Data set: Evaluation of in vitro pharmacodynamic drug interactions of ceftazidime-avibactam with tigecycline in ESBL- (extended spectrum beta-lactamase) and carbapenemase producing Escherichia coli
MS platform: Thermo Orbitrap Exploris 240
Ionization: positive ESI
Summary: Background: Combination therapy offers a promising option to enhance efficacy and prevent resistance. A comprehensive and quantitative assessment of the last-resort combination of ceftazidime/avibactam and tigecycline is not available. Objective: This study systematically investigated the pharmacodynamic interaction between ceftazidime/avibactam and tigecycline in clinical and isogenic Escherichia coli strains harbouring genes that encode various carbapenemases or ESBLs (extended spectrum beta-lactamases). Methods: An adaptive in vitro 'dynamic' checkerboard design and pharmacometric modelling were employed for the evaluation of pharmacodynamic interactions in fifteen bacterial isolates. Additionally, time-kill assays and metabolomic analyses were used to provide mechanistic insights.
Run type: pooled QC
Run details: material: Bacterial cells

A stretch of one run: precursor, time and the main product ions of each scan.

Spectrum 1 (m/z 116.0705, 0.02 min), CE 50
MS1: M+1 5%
strong (>30%): 70.065
medium (5-30%): 116.071

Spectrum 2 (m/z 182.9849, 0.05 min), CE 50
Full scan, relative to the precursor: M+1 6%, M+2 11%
strong (>30%): 72.081 97.968 70.065 86.096 113.963 60.960 53.037 79.032 55.895

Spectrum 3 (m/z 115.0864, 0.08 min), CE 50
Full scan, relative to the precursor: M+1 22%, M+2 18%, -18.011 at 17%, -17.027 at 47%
strong (>30%): 70.065
medium (5-30%): 115.087
weak (<5%): 42.451 97.076 64.459 49.465 53.662 53.433 42.176

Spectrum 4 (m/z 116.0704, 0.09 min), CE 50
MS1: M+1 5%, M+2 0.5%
strong (>30%): 70.065
medium (5-30%): 116.071

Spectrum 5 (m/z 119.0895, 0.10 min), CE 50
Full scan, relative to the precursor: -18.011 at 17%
strong (>30%): 73.084 73.451 40.016 51.805 93.704

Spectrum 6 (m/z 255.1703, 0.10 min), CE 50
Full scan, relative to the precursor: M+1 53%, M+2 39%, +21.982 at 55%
strong (>30%): 86.097 70.065 52.020 176.843

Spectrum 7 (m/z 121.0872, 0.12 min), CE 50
strong (>30%): 121.084 74.079 104.058
medium (5-30%): 56.050 57.033

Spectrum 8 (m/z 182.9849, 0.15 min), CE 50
strong (>30%): 70.065 84.081 92.972 113.963 178.160

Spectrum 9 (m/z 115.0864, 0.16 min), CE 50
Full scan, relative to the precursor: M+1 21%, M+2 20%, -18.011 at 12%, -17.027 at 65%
strong (>30%): 70.065
medium (5-30%): 115.087
weak (<5%): 94.469 87.350 79.264 66.508

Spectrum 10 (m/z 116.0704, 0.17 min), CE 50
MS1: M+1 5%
strong (>30%): 70.065
medium (5-30%): 116.071

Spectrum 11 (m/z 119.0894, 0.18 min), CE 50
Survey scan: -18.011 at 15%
strong (>30%): 73.084 100.338

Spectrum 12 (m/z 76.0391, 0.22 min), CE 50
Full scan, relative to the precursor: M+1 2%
strong (>30%): 49.794 76.039

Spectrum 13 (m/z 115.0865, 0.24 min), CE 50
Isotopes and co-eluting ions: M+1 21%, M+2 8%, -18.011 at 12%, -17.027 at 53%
strong (>30%): 70.065
medium (5-30%): 115.087
weak (<5%): 48.584 100.126 105.380 54.370 47.841 101.344 111.829 88.385

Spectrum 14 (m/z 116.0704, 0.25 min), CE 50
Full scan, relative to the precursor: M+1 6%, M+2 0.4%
strong (>30%): 70.065
medium (5-30%): 116.071

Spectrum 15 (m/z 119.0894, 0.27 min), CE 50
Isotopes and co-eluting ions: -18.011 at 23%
strong (>30%): 73.084 44.426 50.397

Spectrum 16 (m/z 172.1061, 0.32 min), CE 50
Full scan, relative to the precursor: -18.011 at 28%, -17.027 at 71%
strong (>30%): 126.101 154.665 56.846 70.325 42.531 158.238 48.545 100.967 41.265

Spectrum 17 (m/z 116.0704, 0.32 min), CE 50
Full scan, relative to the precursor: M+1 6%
strong (>30%): 70.065
medium (5-30%): 116.070

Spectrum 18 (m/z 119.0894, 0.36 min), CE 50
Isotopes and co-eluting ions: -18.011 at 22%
strong (>30%): 73.084 61.471

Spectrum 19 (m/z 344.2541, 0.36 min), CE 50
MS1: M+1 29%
strong (>30%): 228.418 86.096 71.737
medium (5-30%): 239.989 65.507 51.097 57.120 109.263 178.582

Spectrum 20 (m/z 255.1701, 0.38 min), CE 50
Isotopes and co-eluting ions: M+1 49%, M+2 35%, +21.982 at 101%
strong (>30%): 86.096 70.065 155.015 52.921 83.074

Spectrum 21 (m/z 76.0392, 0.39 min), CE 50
strong (>30%): 76.039 76.094

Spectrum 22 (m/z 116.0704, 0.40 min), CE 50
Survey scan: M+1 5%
strong (>30%): 70.065
medium (5-30%): 116.070

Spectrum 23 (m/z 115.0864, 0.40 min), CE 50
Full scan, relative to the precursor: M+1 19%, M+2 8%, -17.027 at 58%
strong (>30%): 70.065
medium (5-30%): 115.087
weak (<5%): 52.996

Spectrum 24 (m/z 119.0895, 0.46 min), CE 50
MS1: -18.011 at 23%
strong (>30%): 103.054 73.084 100.241 109.573 42.518 44.912 82.664 44.269 48.461 92.734

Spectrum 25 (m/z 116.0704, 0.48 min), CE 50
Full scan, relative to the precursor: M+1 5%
strong (>30%): 70.065
medium (5-30%): 116.070

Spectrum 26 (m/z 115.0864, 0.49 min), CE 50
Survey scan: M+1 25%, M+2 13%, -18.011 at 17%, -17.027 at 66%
strong (>30%): 70.065
medium (5-30%): 115.087 97.076
weak (<5%): 95.858

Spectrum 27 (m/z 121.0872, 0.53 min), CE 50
strong (>30%): 121.084 74.079 104.058
medium (5-30%): 56.049 94.073 72.902 46.042

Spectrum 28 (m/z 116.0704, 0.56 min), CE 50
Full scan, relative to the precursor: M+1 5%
strong (>30%): 70.065
medium (5-30%): 116.071

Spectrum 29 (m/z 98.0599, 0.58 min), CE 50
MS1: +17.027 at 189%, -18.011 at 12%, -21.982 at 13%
strong (>30%): 70.065
medium (5-30%): 98.060

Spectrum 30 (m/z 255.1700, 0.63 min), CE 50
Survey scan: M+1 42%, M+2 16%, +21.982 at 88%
strong (>30%): 228.424 86.097
medium (5-30%): 74.843 110.906 121.726 88.256 91.874 69.280 113.774 55.267

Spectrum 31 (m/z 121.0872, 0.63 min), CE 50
strong (>30%): 121.084 74.079 104.058
medium (5-30%): 56.049 103.054

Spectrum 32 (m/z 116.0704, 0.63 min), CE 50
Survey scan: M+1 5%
strong (>30%): 70.065
medium (5-30%): 116.070

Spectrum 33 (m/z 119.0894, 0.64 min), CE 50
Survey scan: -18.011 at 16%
strong (>30%): 87.473 101.073 48.293 103.055 51.577

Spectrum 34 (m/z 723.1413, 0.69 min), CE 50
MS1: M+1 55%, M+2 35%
strong (>30%): 228.402 228.450
medium (5-30%): 228.347 383.230 228.497 316.356

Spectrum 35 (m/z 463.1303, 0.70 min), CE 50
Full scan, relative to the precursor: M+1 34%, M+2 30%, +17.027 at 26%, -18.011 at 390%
strong (>30%): 228.433 228.401
medium (5-30%): 138.080 67.584

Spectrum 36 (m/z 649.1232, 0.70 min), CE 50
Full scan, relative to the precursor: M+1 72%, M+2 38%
strong (>30%): 135.954 406.958 529.098 596.481

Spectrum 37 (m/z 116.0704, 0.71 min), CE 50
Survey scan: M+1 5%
strong (>30%): 70.065
medium (5-30%): 116.071

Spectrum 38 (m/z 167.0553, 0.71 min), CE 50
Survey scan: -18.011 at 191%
strong (>30%): 121.084
medium (5-30%): 104.057 107.086 81.064

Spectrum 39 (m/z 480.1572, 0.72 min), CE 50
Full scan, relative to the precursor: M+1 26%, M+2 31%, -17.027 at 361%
strong (>30%): 89.060 54.913 71.085 343.166

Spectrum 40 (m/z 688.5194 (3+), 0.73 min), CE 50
strong (>30%): 228.427 225.043
medium (5-30%): 301.060 228.396 355.070 223.065 400.987 285.010 418.997 356.068 357.067 415.037 299.063 177.112 227.043 286.010 251.453 209.010 265.021 251.014

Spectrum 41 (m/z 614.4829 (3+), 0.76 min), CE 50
strong (>30%): 227.201
medium (5-30%): 228.409 225.044 355.067 300.062 299.061 281.049 357.071 301.060 1055.338

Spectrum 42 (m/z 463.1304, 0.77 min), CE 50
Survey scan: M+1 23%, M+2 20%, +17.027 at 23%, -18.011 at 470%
strong (>30%): 228.410
medium (5-30%): 228.441 129.366 235.681 55.455 110.574 71.686 60.401 256.345 83.001 118.085 54.451

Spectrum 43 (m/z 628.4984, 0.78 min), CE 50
strong (>30%): 73.047 225.043 285.010 355.070
medium (5-30%): 299.061 91.057 223.062 281.050 266.998 268.978 149.045 359.028 209.012 283.031 114.073 207.032 227.023 265.020
weak (<5%): 341.019 286.009 167.056 356.070

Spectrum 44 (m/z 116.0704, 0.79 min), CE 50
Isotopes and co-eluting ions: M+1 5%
strong (>30%): 70.065
medium (5-30%): 116.070

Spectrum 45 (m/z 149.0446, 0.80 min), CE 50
strong (>30%): 149.045 133.013 93.070 103.054 75.026 73.047 124.830
medium (5-30%): 56.049 91.056

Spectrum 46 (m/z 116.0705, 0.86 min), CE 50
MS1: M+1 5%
strong (>30%): 70.065
medium (5-30%): 116.070

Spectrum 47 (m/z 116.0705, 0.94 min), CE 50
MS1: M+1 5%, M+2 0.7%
strong (>30%): 70.065
medium (5-30%): 116.071

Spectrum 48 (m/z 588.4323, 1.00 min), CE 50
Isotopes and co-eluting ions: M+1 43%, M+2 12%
strong (>30%): 86.096 70.065
medium (5-30%): 72.081 220.816

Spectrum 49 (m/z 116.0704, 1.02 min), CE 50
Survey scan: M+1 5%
strong (>30%): 70.065
medium (5-30%): 116.070

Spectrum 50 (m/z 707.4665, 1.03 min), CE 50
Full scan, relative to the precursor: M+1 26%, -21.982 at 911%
strong (>30%): 364.221 366.236 251.137
medium (5-30%): 164.069

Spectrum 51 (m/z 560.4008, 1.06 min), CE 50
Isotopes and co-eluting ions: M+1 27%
strong (>30%): 70.065 72.081 356.714 70.061 397.282

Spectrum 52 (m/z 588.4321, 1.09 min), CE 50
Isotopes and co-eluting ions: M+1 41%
strong (>30%): 70.065 86.096 237.285 463.087
medium (5-30%): 93.967

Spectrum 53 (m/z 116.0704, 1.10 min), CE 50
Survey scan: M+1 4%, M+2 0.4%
strong (>30%): 70.065
medium (5-30%): 116.070

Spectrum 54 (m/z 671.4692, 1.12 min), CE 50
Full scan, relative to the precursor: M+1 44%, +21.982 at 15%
strong (>30%): 169.134 86.097 183.150 72.081 197.128
medium (5-30%): 593.226 117.928 557.878

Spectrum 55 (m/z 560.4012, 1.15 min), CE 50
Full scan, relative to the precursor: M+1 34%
strong (>30%): 228.417
medium (5-30%): 344.219 72.209 183.489 125.650 78.196 76.940 65.216 84.011

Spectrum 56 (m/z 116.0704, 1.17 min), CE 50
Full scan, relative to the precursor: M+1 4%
strong (>30%): 70.065
medium (5-30%): 116.071

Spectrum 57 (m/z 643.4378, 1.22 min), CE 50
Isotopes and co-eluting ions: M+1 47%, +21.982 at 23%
strong (>30%): 70.065
medium (5-30%): 366.894 86.097 420.740

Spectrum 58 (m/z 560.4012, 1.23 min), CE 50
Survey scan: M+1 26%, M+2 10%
strong (>30%): 228.410
medium (5-30%): 228.442 80.595 531.988 372.816 94.429
weak (<5%): 76.494

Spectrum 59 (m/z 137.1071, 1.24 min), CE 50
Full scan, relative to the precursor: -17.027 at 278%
strong (>30%): 137.107
medium (5-30%): 109.076

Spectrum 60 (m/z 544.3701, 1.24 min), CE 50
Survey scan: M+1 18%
strong (>30%): 70.065 350.327 143.001 265.822

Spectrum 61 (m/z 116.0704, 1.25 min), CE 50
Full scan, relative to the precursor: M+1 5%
strong (>30%): 70.065
medium (5-30%): 116.071

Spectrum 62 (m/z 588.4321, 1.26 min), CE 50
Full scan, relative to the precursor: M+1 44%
strong (>30%): 228.432 228.399
medium (5-30%): 330.904 111.120 129.659 64.081 67.378

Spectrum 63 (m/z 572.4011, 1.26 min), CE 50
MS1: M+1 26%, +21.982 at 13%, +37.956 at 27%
strong (>30%): 70.065 503.038 471.977 251.081
